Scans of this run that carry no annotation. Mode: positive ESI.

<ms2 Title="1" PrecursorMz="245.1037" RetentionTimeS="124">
<mz_array>120.080 138.928 148.983 154.084 165.126 179.022 180.891 181.052 186.225 212.117 215.029 215.251 217.084 220.899 226.073 226.905 228.111 242.812</mz_array>
<intensity_array>100 6 5 4 23 4 6 4 14 4 17 7 61 6 12 9 10 7</intensity_array>
</ms2>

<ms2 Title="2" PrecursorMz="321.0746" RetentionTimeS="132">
<mz_array>259.039 272.005 273.018 274.097 288.940 291.008 291.903 292.878 293.231 294.210 295.954 296.955 297.893 298.841 299.149 299.925 301.026 301.985 302.957 303.248 303.925 305.981</mz_array>
<intensity_array>6 4 32 6 5 32 5 4 5 4 7 5 100 18 6 8 9 6 9 6 10 11</intensity_array>
</ms2>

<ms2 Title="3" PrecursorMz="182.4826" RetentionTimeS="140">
<mz_array>111.013 136.161 137.991 142.140 152.894 157.935 159.932 161.977 163.022 163.952</mz_array>
<intensity_array>45 46 53 20 100 45 31 37 59 36</intensity_array>
</ms2>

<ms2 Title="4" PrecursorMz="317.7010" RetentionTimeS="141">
<mz_array>102.141 172.106 232.925 250.086 271.222 272.064 273.963 283.866 287.890 289.993 292.717 293.817 294.171 294.930 295.262 295.901 297.775 297.996 299.256 300.025 301.847 315.893</mz_array>
<intensity_array>18 26 14 10 36 43 21 11 10 18 14 19 29 100 35 54 28 12 84 34 17 18</intensity_array>
</ms2>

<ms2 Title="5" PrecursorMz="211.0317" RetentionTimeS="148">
<mz_array>127.018 145.959 149.013 155.061 163.879 181.093 183.157 187.987 191.035 191.884 192.990 194.021 201.866</mz_array>
<intensity_array>26 11 26 15 20 20 57 16 28 100 63 16 12</intensity_array>
</ms2>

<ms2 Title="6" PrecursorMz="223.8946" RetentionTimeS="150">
<mz_array>100.071 106.990 119.002 162.053 163.053 165.010 166.991 176.819 178.072 179.022 182.066 193.928 199.999 201.006 203.989 204.917 205.165 206.065 206.899 209.048 221.272</mz_array>
<intensity_array>11 10 12 10 15 36 12 13 100 10 49 11 14 12 31 33 12 22 15 25 11</intensity_array>
</ms2>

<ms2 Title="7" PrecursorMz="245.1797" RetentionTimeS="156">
<mz_array>120.053 125.991 143.986 153.183 164.985 165.124 181.033 183.073 184.995 187.059 189.191 199.912 203.047 210.977 215.119 215.964 217.066 220.042 224.047 227.093 228.035 228.895</mz_array>
<intensity_array>100 6 6 7 48 10 21 10 10 6 6 19 9 11 20 9 83 7 8 13 6 6</intensity_array>
</ms2>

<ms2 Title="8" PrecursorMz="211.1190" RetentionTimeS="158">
<mz_array>107.959 110.053 123.025 138.160 150.939 168.967 169.916 183.166 185.991 187.950 190.906 191.007 191.817 192.215 193.017 194.057</mz_array>
<intensity_array>9 12 61 17 20 33 13 72 10 34 38 11 49 17 100 24</intensity_array>
</ms2>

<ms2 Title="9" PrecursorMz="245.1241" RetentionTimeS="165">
<mz_array>100.050 120.052 132.144 153.052 164.974 165.991 180.995 183.116 185.897 186.169 189.101 200.042 215.020 217.041 221.870 225.045 226.008 227.003 227.966 228.958 235.928 242.949</mz_array>
<intensity_array>6 97 7 11 18 8 10 10 11 15 6 10 22 100 6 22 17 18 6 5 6 7</intensity_array>
</ms2>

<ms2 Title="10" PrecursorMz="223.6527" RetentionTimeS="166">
<mz_array>119.082 120.898 163.123 165.014 178.048 180.941 182.003 200.809 201.014 203.885 205.175 206.005</mz_array>
<intensity_array>27 26 28 62 100 29 14 25 25 16 21 29</intensity_array>
</ms2>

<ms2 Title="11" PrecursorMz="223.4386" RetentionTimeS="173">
<mz_array>119.104 178.121 193.928 198.924 203.178 203.928 204.892 206.103</mz_array>
<intensity_array>19 100 11 20 31 35 16 10</intensity_array>
</ms2>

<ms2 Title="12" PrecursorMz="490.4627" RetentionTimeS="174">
<mz_array>255.053 361.996 425.949 426.777 437.397 444.023 444.945 448.048 454.176 457.299 458.247 461.429 462.810 466.532 467.850 468.520 469.311 471.186 472.093 472.736 473.093 474.784</mz_array>
<intensity_array>26 43 28 37 33 61 41 35 26 39 27 31 27 33 67 63 25 43 100 34 29 46</intensity_array>
</ms2>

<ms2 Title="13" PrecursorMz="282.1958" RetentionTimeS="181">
<mz_array>149.142 164.092 237.996 252.080 258.031 259.046 259.863 261.934 262.145 263.029 263.327 263.975 265.158</mz_array>
<intensity_array>6 6 6 5 100 10 5 11 5 6 5 13 22</intensity_array>
</ms2>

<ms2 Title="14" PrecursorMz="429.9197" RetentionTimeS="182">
<mz_array>310.138 311.055 311.253 370.014 380.659 384.199 385.118 402.127 402.829 403.251 403.662 404.276 405.849 406.791 407.437 407.838 409.866 410.082 411.039 412.149 413.113 426.489</mz_array>
<intensity_array>100 30 20 22 17 20 28 27 21 21 21 14 36 14 14 23 26 16 25 22 23 14</intensity_array>
</ms2>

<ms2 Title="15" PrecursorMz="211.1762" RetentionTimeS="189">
<mz_array>121.084 150.979 155.085 163.131 168.803 177.959 181.103 183.063 190.975 191.923 193.101 193.873 195.865 196.066 205.178 208.993</mz_array>
<intensity_array>14 28 14 25 22 13 49 39 100 59 44 17 32 14 20 17</intensity_array>
</ms2>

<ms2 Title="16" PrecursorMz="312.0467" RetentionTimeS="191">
<mz_array>117.126 145.057 177.028 188.029 208.900 249.117 252.959 254.006 266.943 280.951 281.940 282.964 283.863 284.066 286.968 287.888 289.062 291.990 293.048 294.109 295.058 302.304</mz_array>
<intensity_array>6 56 95 63 7 9 65 15 7 100 79 99 8 8 8 6 10 8 9 17 7 6</intensity_array>
</ms2>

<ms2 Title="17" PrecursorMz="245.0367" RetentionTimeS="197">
<mz_array>120.083 152.903 165.072 182.999 185.115 186.127 197.055 199.083 200.136 200.931 201.857 215.066 217.018 217.167 218.897 220.985 224.929 225.198 226.094 227.006 228.035 238.210</mz_array>
<intensity_array>100 9 37 16 10 14 11 12 17 13 9 39 53 14 10 8 11 7 30 17 23 10</intensity_array>
</ms2>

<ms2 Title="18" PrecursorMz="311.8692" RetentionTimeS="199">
<mz_array>145.007 177.011 187.987 206.060 220.972 249.008 252.950 264.996 265.997 267.851 269.021 269.902 280.880 281.959 282.932 286.823 287.852 292.013 293.055 293.949 305.065 309.838</mz_array>
<intensity_array>23 59 32 9 11 9 40 16 13 15 12 10 48 39 51 9 21 100 30 54 11 17</intensity_array>
</ms2>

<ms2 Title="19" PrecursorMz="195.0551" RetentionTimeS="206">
<mz_array>108.053 148.996 151.022 154.084 164.042 164.959 166.044 167.040 175.077 175.902 176.934 178.022</mz_array>
<intensity_array>9 16 5 6 8 5 100 5 10 9 30 11</intensity_array>
</ms2>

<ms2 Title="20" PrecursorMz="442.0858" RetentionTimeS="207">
<mz_array>266.086 405.967 412.175 417.398 420.734 422.202 423.003 423.991 425.008 426.051 432.497</mz_array>
<intensity_array>7 8 7 4 5 5 13 100 21 4 7</intensity_array>
</ms2>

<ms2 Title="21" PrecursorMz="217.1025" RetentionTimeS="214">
<mz_array>130.084 161.071 172.163 172.920 174.022 174.902 175.864 183.976 187.213 189.019 199.022</mz_array>
<intensity_array>10 100 20 26 14 22 12 33 15 80 16</intensity_array>
</ms2>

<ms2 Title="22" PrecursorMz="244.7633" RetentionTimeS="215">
<mz_array>120.067 129.058 130.050 142.064 156.139 165.010 166.123 169.094 172.091 173.010 200.974 202.010 211.029 215.021 217.011 217.130 220.874 224.972 225.930 227.166 228.142 243.179</mz_array>
<intensity_array>90 24 14 24 7 48 13 21 11 12 9 7 8 22 100 17 8 23 10 9 10 19</intensity_array>
</ms2>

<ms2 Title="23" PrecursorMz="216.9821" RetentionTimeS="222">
<mz_array>135.081 147.042 154.959 161.084 171.111 173.045 174.834 179.022 188.994 197.139 197.946</mz_array>
<intensity_array>40 42 66 100 30 49 28 43 32 96 45</intensity_array>
</ms2>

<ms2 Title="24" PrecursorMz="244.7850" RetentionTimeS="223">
<mz_array>117.141 120.089 129.048 142.022 144.115 164.977 166.010 172.924 182.116 183.066 186.209 201.068 210.949 215.016 215.174 217.061 217.233 225.042 225.960 226.158 227.020 227.985</mz_array>
<intensity_array>7 100 8 9 9 44 8 9 11 9 11 8 10 10 13 47 8 29 35 7 7 11</intensity_array>
</ms2>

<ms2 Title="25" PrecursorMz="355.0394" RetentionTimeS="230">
<mz_array>256.904 265.115 266.145 267.150 281.220 295.130 296.099 302.982 309.127 312.973 313.833 314.089 327.151 328.185 330.986 331.410 331.855 332.186 332.989</mz_array>
<intensity_array>12 100 11 9 5 23 5 7 6 32 6 6 66 7 32 20 19 15 7</intensity_array>
</ms2>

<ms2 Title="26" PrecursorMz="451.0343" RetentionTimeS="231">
<mz_array>245.156 275.115 303.071 316.066 317.115 336.166 344.102 356.010 361.898 377.035 389.984 391.066 392.979 403.027 405.876 407.953 415.133 423.236 431.063 432.060 433.181 434.155</mz_array>
<intensity_array>13 19 17 64 11 10 25 14 12 11 16 14 26 16 13 13 29 12 38 58 100 31</intensity_array>
</ms2>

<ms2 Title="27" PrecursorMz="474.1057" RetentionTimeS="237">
<mz_array>387.068 412.026 413.100 428.206 429.221 429.961 430.982 431.348 431.806 432.145 432.807 433.216 433.815 434.130 434.865 436.486 448.013 449.028 449.328 453.674 454.170 454.396</mz_array>
<intensity_array>19 24 11 22 12 100 81 37 32 27 18 21 27 11 10 9 16 11 15 16 13 11</intensity_array>
</ms2>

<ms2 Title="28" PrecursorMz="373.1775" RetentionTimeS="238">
<mz_array>179.100 209.961 218.131 225.111 228.069 246.071 253.153 254.210 265.094 266.159 307.072 327.133 328.163 337.034 342.065 345.171 346.123 355.138 356.093</mz_array>
<intensity_array>7 4 4 19 11 11 24 6 32 6 4 100 22 5 4 87 17 86 17</intensity_array>
</ms2>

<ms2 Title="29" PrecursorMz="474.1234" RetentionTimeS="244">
<mz_array>328.165 371.150 385.931 399.162 412.983 416.101 428.009 429.042 429.953 430.160 430.983 431.679 432.129 432.974 433.422 436.101 439.061 454.149 454.917 455.174 456.070 457.023</mz_array>
<intensity_array>63 23 27 46 42 27 76 30 80 28 65 32 38 30 25 30 26 32 47 39 100 63</intensity_array>
</ms2>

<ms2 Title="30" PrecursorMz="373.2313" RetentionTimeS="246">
<mz_array>225.079 228.011 246.119 253.152 265.086 290.159 326.134 327.146 337.182 340.061 343.971 345.149 351.927 353.052 354.016 354.288 355.114 356.047 361.947 362.397 363.076 370.916</mz_array>
<intensity_array>43 13 37 42 29 14 17 96 15 16 14 97 23 28 37 24 100 19 12 12 17 17</intensity_array>
</ms2>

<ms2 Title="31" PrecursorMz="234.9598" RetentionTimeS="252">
<mz_array>113.116 117.022 148.115 148.967 161.084 191.018 193.008 199.084 209.842 217.050</mz_array>
<intensity_array>5 14 5 8 5 20 100 10 11 24</intensity_array>
</ms2>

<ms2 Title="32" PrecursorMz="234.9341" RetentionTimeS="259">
<mz_array>191.028 192.111 193.081 197.068 198.022 215.035 216.060 217.055 217.982</mz_array>
<intensity_array>100 8 22 6 16 25 30 9 4</intensity_array>
</ms2>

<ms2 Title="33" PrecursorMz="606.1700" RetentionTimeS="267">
<mz_array>490.025 491.040 518.028 519.026 520.068 543.967 545.011 561.971 562.976 564.034 565.017</mz_array>
<intensity_array>14 6 100 38 8 5 4 90 19 6 4</intensity_array>
</ms2>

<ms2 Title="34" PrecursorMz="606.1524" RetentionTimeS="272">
<mz_array>234.973 516.067 517.084 518.039 519.011 520.125 534.013 543.985 544.985 546.050 546.947 561.987 563.016 563.983 569.985 571.011 586.251 586.967 587.929 588.105 588.944 589.920</mz_array>
<intensity_array>6 7 7 71 26 23 10 60 29 14 7 54 24 10 15 12 14 15 100 23 53 19</intensity_array>
</ms2>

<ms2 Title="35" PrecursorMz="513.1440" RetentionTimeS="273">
<mz_array>236.079 259.083 260.015 278.043 307.091 347.129 425.111 426.014 427.024 428.154 441.041 452.041 452.958 468.133 469.070 470.037 471.030 494.123 495.030 495.189 496.018 497.037</mz_array>
<intensity_array>5 5 5 5 5 4 5 7 31 6 7 9 6 8 100 41 10 8 61 6 29 8</intensity_array>
</ms2>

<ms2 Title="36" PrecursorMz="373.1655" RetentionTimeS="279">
<mz_array>207.196 218.167 225.146 226.051 228.155 253.117 254.094 297.035 307.155 309.102 327.087 329.051 337.058 343.025 345.121 346.217 349.264 353.057 354.118 355.164 355.970 356.178</mz_array>
<intensity_array>6 13 37 8 9 100 9 12 9 9 32 7 6 6 66 11 6 10 14 93 18 7</intensity_array>
</ms2>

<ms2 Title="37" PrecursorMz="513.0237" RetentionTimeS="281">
<mz_array>310.206 375.954 377.077 451.041 452.083 453.082 454.999 467.022 468.087 469.039 469.981 475.944 477.159 488.128 488.412 488.961 490.900 493.118 494.042 495.040 496.103 497.043</mz_array>
<intensity_array>15 21 97 17 100 75 25 15 26 60 37 15 14 14 21 22 14 46 62 80 68 41</intensity_array>
</ms2>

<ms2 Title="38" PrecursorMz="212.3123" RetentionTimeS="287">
<mz_array>127.101 128.979 151.936 153.022 156.051 167.069 180.081 184.044 185.067 193.033 194.024 195.048</mz_array>
<intensity_array>4 5 5 6 7 7 100 7 11 8 6 6</intensity_array>
</ms2>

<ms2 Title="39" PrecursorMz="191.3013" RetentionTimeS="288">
<mz_array>144.868 171.053 176.053</mz_array>
<intensity_array>37 23 100</intensity_array>
</ms2>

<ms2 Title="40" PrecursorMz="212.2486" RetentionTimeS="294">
<mz_array>108.073 150.068 167.070 180.103 182.995 184.070 184.232 192.021 203.022</mz_array>
<intensity_array>12 14 13 100 24 22 22 29 12</intensity_array>
</ms2>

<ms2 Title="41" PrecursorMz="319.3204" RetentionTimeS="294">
<mz_array>151.046 193.009 194.967 259.056 301.028 302.032</mz_array>
<intensity_array>11 13 5 7 100 16</intensity_array>
</ms2>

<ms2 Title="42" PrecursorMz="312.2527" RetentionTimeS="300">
<mz_array>117.064 137.100 143.025 145.045 146.042 162.062 165.013 176.088 177.019 178.030 188.005 192.089 218.018 219.028 237.086 254.011 267.074 268.071 277.059 280.008 294.102 295.036</mz_array>
<intensity_array>21 10 12 98 11 17 7 11 100 8 55 8 27 10 8 10 9 30 6 6 7 20</intensity_array>
</ms2>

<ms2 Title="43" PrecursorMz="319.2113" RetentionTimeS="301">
<mz_array>151.002 192.985 242.982 258.957 270.995 273.060 273.992 275.097 283.018 289.007 290.049 294.030 294.991 295.904 296.996 299.115 300.030 301.006 301.232 302.048 312.053 317.048</mz_array>
<intensity_array>8 8 5 9 6 5 8 5 6 12 7 4 12 7 5 15 14 100 5 14 4 12</intensity_array>
</ms2>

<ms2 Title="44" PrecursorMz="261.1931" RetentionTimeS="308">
<mz_array>217.046 218.065 232.998 242.998 244.033</mz_array>
<intensity_array>100 9 7 51 5</intensity_array>
</ms2>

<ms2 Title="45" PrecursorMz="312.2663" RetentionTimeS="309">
<mz_array>145.035 163.012 165.010 176.025 177.030 188.038 218.000 232.125 250.929 267.005 275.060 278.007 283.046 287.071 287.958 291.980 292.937 293.285 294.043 295.066 296.059 299.947</mz_array>
<intensity_array>62 35 21 12 33 24 14 12 11 16 16 12 12 10 14 12 100 17 34 22 19 11</intensity_array>
</ms2>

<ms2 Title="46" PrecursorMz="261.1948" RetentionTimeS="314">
<mz_array>191.008 217.046 218.986 232.969 243.027</mz_array>
<intensity_array>5 100 4 4 43</intensity_array>
</ms2>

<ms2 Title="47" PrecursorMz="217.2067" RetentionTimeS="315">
<mz_array>161.056 169.116 176.949 196.972 200.840</mz_array>
<intensity_array>100 44 54 44 24</intensity_array>
</ms2>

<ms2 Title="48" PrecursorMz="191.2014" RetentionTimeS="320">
<mz_array>160.991 173.104</mz_array>
<intensity_array>38 100</intensity_array>
</ms2>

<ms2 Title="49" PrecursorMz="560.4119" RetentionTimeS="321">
<mz_array>443.190 453.187 454.218 461.166 471.212 524.221 525.229 526.308 542.253 543.232 544.298</mz_array>
<intensity_array>10 38 15 6 7 21 7 5 100 29 6</intensity_array>
</ms2>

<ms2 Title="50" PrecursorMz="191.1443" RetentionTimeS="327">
<mz_array>167.897 173.959 189.053</mz_array>
<intensity_array>49 100 34</intensity_array>
</ms2>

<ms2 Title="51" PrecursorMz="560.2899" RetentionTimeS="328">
<mz_array>251.132 377.012 377.976 443.201 448.156 453.198 454.124 461.246 471.169 486.025 499.016 502.926 523.107 524.244 525.099 526.053 527.045 541.125 542.208 543.099 543.341 543.961</mz_array>
<intensity_array>8 29 9 27 26 63 15 20 17 8 10 12 10 31 24 9 9 39 100 65 11 17</intensity_array>
</ms2>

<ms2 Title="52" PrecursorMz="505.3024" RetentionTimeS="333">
<mz_array>267.151 268.204 295.136 296.113 323.114 469.183 487.181 488.162</mz_array>
<intensity_array>30 6 100 15 20 6 21 5</intensity_array>
</ms2>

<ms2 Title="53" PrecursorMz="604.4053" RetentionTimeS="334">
<mz_array>267.120 295.102 296.181 323.138 427.049 441.202 487.143 488.124 497.120 498.146 505.167 515.205 545.027 559.118 559.996 568.182 569.133 585.015 585.314 586.207 587.176 588.125</mz_array>
<intensity_array>32 55 9 25 9 6 17 8 21 8 21 7 9 6 7 23 9 20 7 100 33 8</intensity_array>
</ms2>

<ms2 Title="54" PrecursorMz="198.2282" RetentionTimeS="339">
<mz_array>111.134 125.136 127.038 135.022 138.159 139.030 153.106 156.058 170.054 170.989 180.030 180.960</mz_array>
<intensity_array>22 33 20 24 7 19 100 5 9 5 16 53</intensity_array>
</ms2>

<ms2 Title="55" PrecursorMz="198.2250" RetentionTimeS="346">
<mz_array>111.088 122.990 123.991 125.020 126.147 135.090 139.072 142.125 153.064 156.174 170.192 171.131 179.096 180.031 180.948</mz_array>
<intensity_array>20 5 8 33 10 7 72 27 100 12 6 9 19 24 47</intensity_array>
</ms2>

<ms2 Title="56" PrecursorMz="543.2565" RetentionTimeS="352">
<mz_array>463.130 464.099 465.135 481.085 507.065 523.168 525.085 526.008 527.033</mz_array>
<intensity_array>42 19 4 7 9 5 100 31 5</intensity_array>
</ms2>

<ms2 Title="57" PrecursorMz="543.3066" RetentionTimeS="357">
<mz_array>398.134 448.073 463.095 464.104 481.078 507.057 508.053 525.064 526.052 527.092</mz_array>
<intensity_array>5 6 38 18 5 7 5 100 29 7</intensity_array>
</ms2>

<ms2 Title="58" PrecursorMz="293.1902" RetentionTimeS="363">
<mz_array>229.045 231.111 239.047 247.114 257.064 258.027 275.041 276.051</mz_array>
<intensity_array>5 5 8 7 100 11 100 10</intensity_array>
</ms2>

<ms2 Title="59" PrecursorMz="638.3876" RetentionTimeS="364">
<mz_array>443.020 448.035 478.072 504.044 505.042 539.029 539.936 557.968 559.062 559.997 583.945 593.084 594.032 601.230 601.997 602.987 609.848 619.020 619.160 620.029 621.081 622.044</mz_array>
<intensity_array>6 8 10 6 5 5 5 25 9 5 5 6 5 8 20 7 6 18 6 100 32 21</intensity_array>
</ms2>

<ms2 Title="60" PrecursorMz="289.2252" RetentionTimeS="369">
<mz_array>245.093 271.018 271.990</mz_array>
<intensity_array>5 100 13</intensity_array>
</ms2>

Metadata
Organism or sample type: Fungi
Instrument: amaZon X
Preparation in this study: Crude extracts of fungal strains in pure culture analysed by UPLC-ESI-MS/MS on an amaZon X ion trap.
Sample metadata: material: crude extract of pure fungal culture; setting: root endosphere isolate; method: UPLC-ESI-MS/MS, amaZon X
Dataset: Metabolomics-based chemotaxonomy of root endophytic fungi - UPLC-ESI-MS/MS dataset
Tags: Endophytes, Fungi
